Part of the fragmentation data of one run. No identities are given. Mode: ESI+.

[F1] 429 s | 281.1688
Product m/z	Rel. Int.
105.0954	5
147.1379	4
161.1075	3
171.0916	6
182.1174	8
193.0513	4
203.1371	4
207.1564	7
221.1083	13
223.0185	6
235.2538	7
245.2448	13
249.1764	4
253.1954	25
263.2167	100
264.1480	6

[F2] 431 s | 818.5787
Product m/z	Rel. Int.
157.0651	6
204.1083	4
339.1902	7
427.0346	3
474.4026	5
614.1490	4
628.3978	5
632.5367	5
633.7223	100
714.1111	3
731.5861	13
734.3207	3
762.6899	3
775.9191	6
800.3329	12

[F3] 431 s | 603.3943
Product m/z	Rel. Int.
95.0842	100
97.0997	39
109.0997	54
121.0994	36
123.1154	36
131.0656	20
135.1144	47
149.1306	30
263.2333	30
265.2482	84
276.2006	20
357.0840	29
390.0590	22
536.8651	26
546.5601	20

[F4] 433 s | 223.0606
Product m/z	Rel. Int.
105.0322	100
107.0841	3
117.0683	4
121.0997	4
145.0628	11
164.9554	14
196.9627	4
205.0980	6
205.1555	4
207.0293	57
209.0085	38
223.0606	27

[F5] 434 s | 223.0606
Product m/z	Rel. Int.
105.1116	6
145.0848	5
177.0217	32
187.0755	4
195.0966	4
205.1806	30
207.0271	100

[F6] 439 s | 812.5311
Product m/z	Rel. Int.
208.0078	62
454.2603	4
558.0980	4
605.5353	68
606.1847	4
627.6621	100
645.6312	6
714.5361	50
725.6173	85
794.2489	6

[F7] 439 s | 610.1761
Product m/z	Rel. Int.
149.0428	22
167.0527	3
221.0812	35
225.0393	3
239.0916	12
266.9950	6
281.0473	17
285.0058	34
299.0575	21
344.9715	5
355.0651	100
400.9793	14
415.0320	10
418.9883	6

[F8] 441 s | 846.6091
Product m/z	Rel. Int.
464.2847	3
562.1965	10
564.3538	19
605.6090	8
639.6639	4
660.8879	12
661.6402	100
662.2974	4
679.5316	3
748.5879	6
759.5638	10
761.0671	6
786.0552	4
803.1587	3
828.0536	6
828.7955	11
829.4254	7
835.5542	3
846.6198	13

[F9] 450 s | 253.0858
Product m/z	Rel. Int.
123.0465	5
125.1580	3
139.1484	5
142.8846	4
151.1844	4
161.1102	5
169.0862	4
175.0639	4
177.1096	8
191.2243	7
192.9569	30
194.9932	40
197.1752	5
207.1577	15
209.1351	10
211.1015	37
217.1916	21
221.1064	7
235.0923	100

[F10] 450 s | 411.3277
Product m/z	Rel. Int.
95.0831	4
97.0636	4
128.9513	9
164.9205	5
178.1689	4
262.3248	4
327.0732	100
336.2484	33
369.1205	21

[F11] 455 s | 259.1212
Product m/z	Rel. Int.
109.0755	3
129.0808	13
146.9994	59
149.0974	3
191.1129	5
196.1484	10
199.0707	8
201.1381	7
203.0978	39
212.1332	4
213.1140	6
217.0238	12
217.8384	7
223.8487	9
227.0889	16
231.2304	7
238.9274	4
241.1147	100
242.0513	12
244.1826	3

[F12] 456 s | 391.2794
Product m/z	Rel. Int.
113.0574	26
148.9993	68
149.9828	38
167.0293	18
168.0781	8
261.1992	11
262.1315	16
279.0920	44
280.1412	100
337.0944	9
347.1767	4
356.1928	3
374.0871	11
375.1497	9

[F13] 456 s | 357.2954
Product m/z	Rel. Int.
105.0319	5
115.0374	35
227.9215	15
237.9186	4
267.9638	32
287.0024	5
297.1339	5
298.8410	4
315.1430	4
316.8535	100
317.8567	5
326.8484	25
343.0773	8

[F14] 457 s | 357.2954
Product m/z	Rel. Int.
114.9924	33
132.9659	18
227.0970	20
245.1162	100
297.1565	9
299.0692	4
339.0152	12
340.1130	9
341.0807	9
348.8315	4

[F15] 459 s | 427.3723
Product m/z	Rel. Int.
101.0584	64
106.8862	4
111.0425	100
129.0529	44
147.0632	6
164.9193	4

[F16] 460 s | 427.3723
Product m/z	Rel. Int.
128.9498	14
269.1438	100
287.1685	30
367.1035	4
409.2435	3
410.1788	5

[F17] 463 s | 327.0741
Product m/z	Rel. Int.
133.0071	3
174.9684	10
250.9454	100
253.2715	6
267.0495	7
281.1672	4
309.2576	25
310.1884	11

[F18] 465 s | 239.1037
Product m/z	Rel. Int.
89.0923	3
104.9887	27
133.0179	32
137.1416	4
155.0447	4
161.0125	100
163.1575	3
165.2054	4
177.0780	13
179.2292	4
181.0980	7
183.0697	19
193.1583	24
195.1434	6
197.1607	5
203.1663	10
211.2360	18
221.1810	94
222.0574	4

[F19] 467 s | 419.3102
Product m/z	Rel. Int.
127.1091	49
149.0136	12
275.0752	100
293.2112	40
301.1513	5
333.9081	4
359.0265	9
361.1181	3
375.1083	5
375.9693	5
401.2046	20
402.2843	9

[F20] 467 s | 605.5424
Product m/z	Rel. Int.
93.0688	20
95.0844	100
97.1000	45
107.0840	13
109.0997	61
111.1154	22
116.8625	4
121.0995	51
123.1154	28
135.1150	33
137.1300	12
139.1094	5
149.1302	15
151.1468	7
153.1248	4
163.1443	5
257.0558	4
265.2477	13
430.4600	5
512.9127	4
582.4897	5
605.5410	22

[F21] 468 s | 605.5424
Product m/z	Rel. Int.
265.1933	35
321.2580	18
386.1001	11
475.0079	15
478.8780	11
520.1381	41
529.5092	13
531.4441	27
537.0333	10
542.5410	13
543.5307	10
545.6049	20
546.3267	10
547.3849	100
561.2276	16
562.1867	12
570.3206	12
587.0762	36
587.8586	19
588.5297	53
589.4906	14
597.1522	17

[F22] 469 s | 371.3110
Product m/z	Rel. Int.
101.0584	21
105.0322	3
111.0426	45
116.9664	13
128.9516	4
129.0528	55
138.9903	5
147.0632	13
195.0330	100
196.0353	4
244.9530	3
268.2596	46
268.9453	6
269.1259	16
285.0062	8
310.9920	8
329.0029	10
330.9206	3
355.0657	10
361.9583	9
371.3140	9

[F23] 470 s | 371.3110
Product m/z	Rel. Int.
129.0352	20
146.9933	24
241.0638	27
259.1446	100
268.3235	16
326.9819	3
329.0429	8
353.0880	15
354.1747	4
355.0229	26

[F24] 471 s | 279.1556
Product m/z	Rel. Int.
95.0844	8
99.9563	8
105.0321	25
109.0998	13
121.0998	26
133.1002	10
135.1146	15
139.1103	10
142.0368	8
149.0212	100
149.1309	10
179.0312	13
206.1992	8
243.2049	15
247.0686	9
255.9080	13
261.0865	27
261.1280	12
261.1798	24
261.2166	30

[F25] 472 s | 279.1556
Product m/z	Rel. Int.
148.9896	29
165.1938	3
167.0668	13
185.0994	4
197.1957	5
204.9864	100
209.1173	7
218.9868	7
221.1065	3
223.0630	7
227.2142	4
235.2373	5
237.0126	6
238.0550	6
243.2341	10
247.0705	12
251.1073	10
261.1302	72
261.9003	6

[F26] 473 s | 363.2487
Product m/z	Rel. Int.
99.1162	22
149.0169	13
247.0678	100
265.0629	17
281.0788	4
303.1730	5
305.1253	4
345.2788	23
346.2366	5

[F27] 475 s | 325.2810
Product m/z	Rel. Int.
100.1108	21
105.0321	29
180.1722	6
205.0981	11
208.1664	98
221.0929	5
226.1766	97
233.1610	6
264.9999	4
265.9842	9
266.9852	5
278.8102	5
308.2541	67
316.8535	4
325.2805	100

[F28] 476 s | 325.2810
Product m/z	Rel. Int.
205.0051	28
208.1778	13
226.2299	8
247.2266	4
265.1086	6
289.1591	4
307.2780	28
308.2964	100

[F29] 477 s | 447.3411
Product m/z	Rel. Int.
99.0985	27
141.0996	70
239.0875	9
289.1133	100
303.1729	9
307.1891	56
362.0176	19
363.0890	12
366.0309	8
377.2111	10
386.2666	9
387.0884	10
389.1444	20
391.9189	11
403.0356	29
411.1686	15
412.2079	8
420.2186	14
429.1660	43
430.2657	34
431.1072	44
438.8000	29

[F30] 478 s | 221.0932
Product m/z	Rel. Int.
95.0851	5
137.1088	10
139.0112	8
142.9179	8
151.0263	22
161.0365	14
163.0432	14
165.2163	8
175.1104	21
177.1108	14
179.0536	7
180.0144	26
185.1872	5
193.0910	29
203.1186	100
204.0164	10

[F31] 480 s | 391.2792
Product m/z	Rel. Int.
71.0930	6
113.0850	26
148.9484	81
166.9349	19
260.9692	28
279.0528	100
373.3260	5

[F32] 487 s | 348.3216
Product m/z	Rel. Int.
91.0678	8
136.0471	10
198.1463	21
230.2480	13
231.2462	9
250.1413	8
253.2794	13
256.2897	19
257.2467	8
262.8304	8
272.9127	8
285.8877	9
288.1201	18
303.9418	8
305.1328	13
308.0208	8
313.1731	17
321.8223	14
330.3116	100
331.1959	58
339.2812	12
340.2576	12

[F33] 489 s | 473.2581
Product m/z	Rel. Int.
219.0252	12
319.1633	12
354.8671	10
371.0497	12
375.0883	17
378.9936	17
388.0933	61
391.0938	13
397.4730	11
399.2764	15
401.1624	13
410.0758	10
410.9631	18
412.9668	50
415.2831	41
417.2324	26
428.6797	13
430.1494	15
443.0377	32
445.8476	21
455.1126	77
456.0582	100

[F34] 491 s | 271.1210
Product m/z	Rel. Int.
119.0883	5
127.0753	5
128.9547	9
141.1767	4
145.1215	4
146.9213	3
161.2022	4
169.1777	3
175.0307	8
179.0779	5
188.0949	3
197.1656	9
199.1956	4
213.1268	3
225.1525	11
229.9572	10
231.1656	4
235.2126	20
239.0581	14
243.2003	30
253.2623	100
254.2115	24

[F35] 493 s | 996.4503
Product m/z	Rel. Int.
345.2068	49
431.1760	57
463.2836	76
517.2178	71
549.2542	57
603.3821	55
617.2411	41
635.3025	51
689.0613	33
775.3988	35
789.6541	23
807.4780	38
856.4364	97
861.1631	57
893.4993	81
909.7577	42
910.6875	26
934.4716	43
964.9988	25
977.7286	27
978.8456	100
979.5917	99

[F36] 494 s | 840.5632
Product m/z	Rel. Int.
208.0760	12
449.8260	3
581.4476	3
584.3801	5
601.4519	4
633.6621	17
655.7112	100
656.5571	8
673.8009	7
742.7861	10
753.4385	10
755.2418	3
823.3054	4

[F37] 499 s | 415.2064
Product m/z	Rel. Int.
119.0353	100
127.0648	4
133.0693	3
277.0802	7
279.1273	5
295.0910	24
297.1660	3
299.1097	6
341.2057	4
343.2292	4
355.1830	5
397.2233	23
398.2595	4

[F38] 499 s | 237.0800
Product m/z	Rel. Int.
116.9665	56
134.9768	9
195.0332	100
227.9220	4
237.0783	10

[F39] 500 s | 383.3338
Product m/z	Rel. Int.
95.0842	30
105.0315	24
107.0497	21
109.0993	28
161.0539	18
187.0471	17
187.1565	19
247.0687	26
247.2397	40
264.9847	23
265.9849	29
293.9535	22
314.9956	21
316.8551	60
318.8510	58
323.1375	18
325.2809	100
327.0717	32

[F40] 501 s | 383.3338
Product m/z	Rel. Int.
323.2093	7
325.2941	100
365.1727	16
366.2472	8

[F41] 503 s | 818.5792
Product m/z	Rel. Int.
421.3230	4
452.2246	5
577.6078	4
605.5483	3
612.1836	4
632.5880	7
633.6650	75
671.4186	6
692.8252	3
704.5828	3
711.3912	6
729.4918	21
731.6660	16
733.3608	3
744.2382	4
765.5472	5
775.9304	4
783.3564	100
788.0065	6
800.5714	13
801.4686	7
809.8997	6

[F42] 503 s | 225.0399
Product m/z	Rel. Int.
95.0845	4
100.1107	15
105.0321	100
109.0992	7
121.0632	5
123.0784	4
123.1150	6
147.0419	14
151.1099	5
165.0522	11
166.0550	4
166.9549	28
179.1768	6
182.1515	6
183.0893	7
184.8868	4
197.0929	14
207.1337	6
207.1447	5
207.1706	11
209.0251	5
211.0056	5

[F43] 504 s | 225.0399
Product m/z	Rel. Int.
105.1017	21
123.1486	9
139.1059	3
151.0538	3
179.1722	4
181.0511	4
183.1113	5
184.0398	4
189.1745	12
207.1360	100
209.0172	13

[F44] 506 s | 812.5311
Product m/z	Rel. Int.
207.9130	100
454.3418	7
528.3953	6
530.1724	5
605.5630	73
606.4739	3
627.6353	88
645.5366	8
714.6072	48
725.5242	79
752.3893	4
794.7438	8

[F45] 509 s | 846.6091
Product m/z	Rel. Int.
562.2911	5
564.3307	18
605.5588	5
639.7170	4
661.6003	100
662.6549	3
748.3981	4
759.5133	10
788.8087	3
801.5723	5
802.1873	4
803.9381	4
811.3489	6
818.4849	3
835.6451	3
837.2272	6

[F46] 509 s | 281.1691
Product m/z	Rel. Int.
95.0845	2
104.9912	1
105.0321	5
109.0997	2
121.0991	1
123.1147	1
135.1147	1
147.0415	3
147.1143	1
149.1299	1
169.0438	1
193.0621	2
207.0770	1
217.0990	1
219.0765	2
235.1074	2
245.0921	6
245.1827	1
253.1177	1
263.1032	5
263.1960	3
281.1682	100

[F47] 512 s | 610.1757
Product m/z	Rel. Int.
147.1147	10
149.0429	7
163.0131	8
221.0807	11
222.0809	7
239.0439	7
239.0906	5
281.0473	5
282.0468	5
285.0057	9
286.0059	10
295.1048	4
299.0571	5
300.0591	5
355.0649	30
356.0654	41
392.9853	7
401.9788	6
416.0322	4
422.9944	100
499.0241	9
555.0861	99

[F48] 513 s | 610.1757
Product m/z	Rel. Int.
355.0954	18
356.0384	37
555.0840	100
578.1547	4

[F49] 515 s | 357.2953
Product m/z	Rel. Int.
105.0320	9
115.0374	39
185.0090	11
203.0193	8
227.9219	23
237.9173	7
267.9639	31
276.8122	4
279.9525	3
287.0029	4
297.1329	9
298.8434	4
315.1434	9
316.8535	100
317.8566	5
326.8488	23

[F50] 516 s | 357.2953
Product m/z	Rel. Int.
114.9763	35
133.0453	17
227.0821	21
245.1086	100
297.1271	17
298.1965	3
313.2411	4
316.1602	4
339.1847	17
340.1993	9
341.0805	10
349.0334	5

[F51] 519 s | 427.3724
Product m/z	Rel. Int.
101.0585	71
111.0426	100
129.0529	43
147.0637	4
181.0828	3
318.8500	5
409.2242	13

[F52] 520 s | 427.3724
Product m/z	Rel. Int.
111.0379	4
128.9524	13
269.1501	100
287.1422	22
366.9900	5
369.3654	4
409.1192	5
410.2568	6

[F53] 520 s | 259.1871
Product m/z	Rel. Int.
105.0322	76
111.0809	55
203.0577	100
213.1222	68
241.1551	97
256.8281	61

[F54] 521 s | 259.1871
Product m/z	Rel. Int.
99.0144	7
129.0676	32
129.8395	4
133.1065	4
147.0630	82
149.1051	4
167.1831	5
175.2007	5
181.0697	7
184.1962	6
189.0185	4
197.1989	4
198.1179	4
199.0462	8
203.1291	9
215.8345	9
217.1427	17
223.1647	18
227.1372	8
229.1049	4
241.1096	100
242.2042	42

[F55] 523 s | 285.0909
Product m/z	Rel. Int.
101.1125	6
147.1083	4
166.1774	5
173.0379	5
184.9627	3
207.1705	4
211.1573	15
219.1681	3
223.0034	7
225.1023	20
229.0119	21
239.2049	48
240.0860	3
243.9581	5
249.2816	3
252.1411	4
253.2291	12
257.1978	10
267.1956	100
268.1273	59
268.9575	6

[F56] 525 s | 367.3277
Product m/z	Rel. Int.
175.1565	3
233.0662	5
308.9815	64
331.3654	6
335.0703	21
340.0957	27
349.2813	100
350.2870	17

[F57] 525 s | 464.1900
Product m/z	Rel. Int.
93.8990	13
171.1351	100
213.0538	17
215.8600	14
300.9173	15
308.0291	26
333.7703	15
334.9999	18
352.0229	24
371.0774	14
389.4611	17
391.0705	46
402.4961	17
405.3310	15
424.9908	14

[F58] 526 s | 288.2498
Product m/z	Rel. Int.
106.0849	100
177.0649	3
178.0682	13
227.1971	29
270.2387	4
288.2481	50

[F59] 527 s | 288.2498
Product m/z	Rel. Int.
106.0928	100
178.0672	5
227.1378	46
229.1707	3
270.1678	26
271.2203	10

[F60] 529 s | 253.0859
Product m/z	Rel. Int.
105.0321	18
116.9664	3
121.0631	10
133.0630	100
168.9815	5
229.9202	12
235.1084	4
239.9155	3

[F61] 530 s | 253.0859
Product m/z	Rel. Int.
105.0544	5
121.0841	5
133.0017	22
165.1949	3
175.1348	4
193.0542	16
194.9728	37
197.1585	3
207.2257	8
210.9809	25
217.1581	23
221.1296	3
225.1973	4
235.1354	100

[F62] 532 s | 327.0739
Product m/z	Rel. Int.
105.0685	30
133.0395	3
175.0905	7
177.0922	4
205.0588	6
207.1337	6
223.0641	15
250.9674	100
253.2104	8
267.0004	10
271.2553	4
292.2328	3
309.1461	24

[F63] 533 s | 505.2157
Product m/z	Rel. Int.
325.0183	6
343.3201	18
374.1993	8
389.0623	8
410.9862	7
420.0422	12
422.3798	8
427.3630	6
432.5204	8
445.0067	19
446.4744	22
447.1912	10
449.2679	29
461.7126	15
463.2737	8
469.1498	6
482.5249	17
487.1507	40
488.2798	100
489.1097	22
496.0789	13
496.8832	13

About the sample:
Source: Homo sapiens
MS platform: LTQ Orbitrap Velos
Sample: time: 48 h; material: cultured lung cells, lipid extract; extract: MPLEx chloroform/methanol, organic phase (lipids); strain: Calu-3; treatment: pandemic H1N1 influenza virus (Cal04); method: lipidomics LC-MS/MS, positive mode, C18 column, LTQ Orbitrap Velos
Title: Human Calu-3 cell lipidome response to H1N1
